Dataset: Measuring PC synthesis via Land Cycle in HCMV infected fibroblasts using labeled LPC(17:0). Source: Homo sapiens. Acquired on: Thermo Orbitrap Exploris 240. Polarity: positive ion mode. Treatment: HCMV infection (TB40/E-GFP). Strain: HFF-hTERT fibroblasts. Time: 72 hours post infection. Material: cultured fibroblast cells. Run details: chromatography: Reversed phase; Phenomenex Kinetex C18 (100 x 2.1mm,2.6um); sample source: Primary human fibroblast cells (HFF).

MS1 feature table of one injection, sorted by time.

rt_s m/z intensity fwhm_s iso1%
470 822.5978 1.8e6 10 57
471 800.6162 4.3e7 10 -
471 785.6528 6.5e6 11 -
471 770.6056 5.6e6 10 54
471 728.5591 4.5e6 9 52
471 776.5598 1.7e6 4 45
471 576.5323 1.4e6 4 34
472 554.5506 1.1e7 4 40
472 655.6711 1.3e6 4 40
472 746.6058 4.4e7 11 49
472 817.6476 6.8e6 12 50
472 768.5880 2.0e6 14 -
474 767.6320 4.8e7 8 44
474 586.5040 3.3e7 4 35
474 762.6008 3.1e7 9 56
474 805.6474 2.5e7 12 51
474 670.5980 2.1e7 4 40
474 397.3313 7.8e6 5 24
474 591.4594 4.5e6 5 38
474 656.5825 3.7e6 5 53
474 628.5510 2.4e6 4 40
474 642.5666 1.8e6 8 -
474 425.3625 7.5e6 5 26
474 752.5594 4.6e6 12 52
474 786.6545 3.0e6 11 31
474 369.3000 1.9e6 7 24
475 770.5693 1.1e7 5 49
475 1339.8816 1.3e6 4 88
475 746.5699 2.3e7 5 49
475 548.5399 3.9e6 4 36
475 792.5509 2.0e6 5 50
475 1361.8643 1.8e6 5 78
475 1122.7866 1.7e6 5 71
475 566.5507 1.7e6 5 45
476 768.5519 4.3e6 5 46
478 788.6163 1.4e8 9 51
478 793.6475 6.5e7 9 -
478 811.6685 1.5e7 7 55
478 772.6214 1.0e7 10 48
478 795.6542 8.4e6 9 -
478 740.5591 7.6e6 5 45
478 796.6212 5.2e6 11 46
478 838.6320 3.6e6 11 61
478 761.6524 2.2e6 6 50
478 827.6324 1.5e6 25 60
478 762.5428 1.3e6 5 65
479 810.5983 6.8e6 9 -
479 972.7342 3.1e6 4 65
479 994.7162 2.2e6 5 60
480 794.6509 3.1e7 9 -
480 716.5589 9.6e6 6 44
480 738.5412 2.1e6 5 57
480 778.5761 1.3e6 7 -
482 734.6059 5.7e6 9 39
482 773.6536 3.5e6 7 40
482 811.6019 3.5e6 9 -
482 718.5738 2.9e6 6 48
482 826.6320 2.4e6 15 -
482 787.6688 2.2e6 7 -
482 766.5758 2.1e6 8 43
483 784.5852 4.6e6 5 47
484 796.6632 3.3e6 6 45
485 814.6319 2.1e7 11 57
485 799.6687 1.7e7 8 52
485 819.6634 6.4e6 11 -
485 784.6213 2.9e6 15 48
486 754.5748 4.9e6 6 48
486 568.5663 3.9e6 5 38
486 776.5579 1.4e6 4 45
486 821.6486 1.3e6 8 49
486 584.5249 1.3e6 6 50
487 820.6667 3.0e6 12 -
487 831.6634 2.9e6 11 -
488 684.2030 4.2e6 5 57
489 1136.8025 4.9e6 5 70
489 1158.7842 3.6e6 5 73
489 756.5896 1.8e6 6 49
491 764.5741 9.3e7 4 55
491 750.5586 2.9e7 4 51
491 760.6214 1.1e7 11 48
491 722.5273 9.9e6 4 47
491 707.4910 3.8e6 4 50
491 1427.0200 3.7e6 3 95
491 1413.0042 2.3e6 4 110
492 663.4535 2.0e8 4 46
492 680.4801 4.4e7 4 47
492 1342.9266 1.7e7 4 93
492 736.5428 4.4e6 4 57
492 1347.8820 2.3e6 3 97
492 610.5406 2.1e6 9 62
492 701.4095 1.3e6 4 53
492 825.6851 1.3e6 9 60
493 685.4354 1.0e7 5 47
493 607.3909 2.4e6 4 37
493 730.5744 4.3e6 6 42
493 775.6679 1.3e6 7 41
494 565.5665 2.0e7 4 39
494 666.6869 4.2e6 4 47
494 784.6659 3.1e6 4 50
494 806.6488 2.3e6 6 -
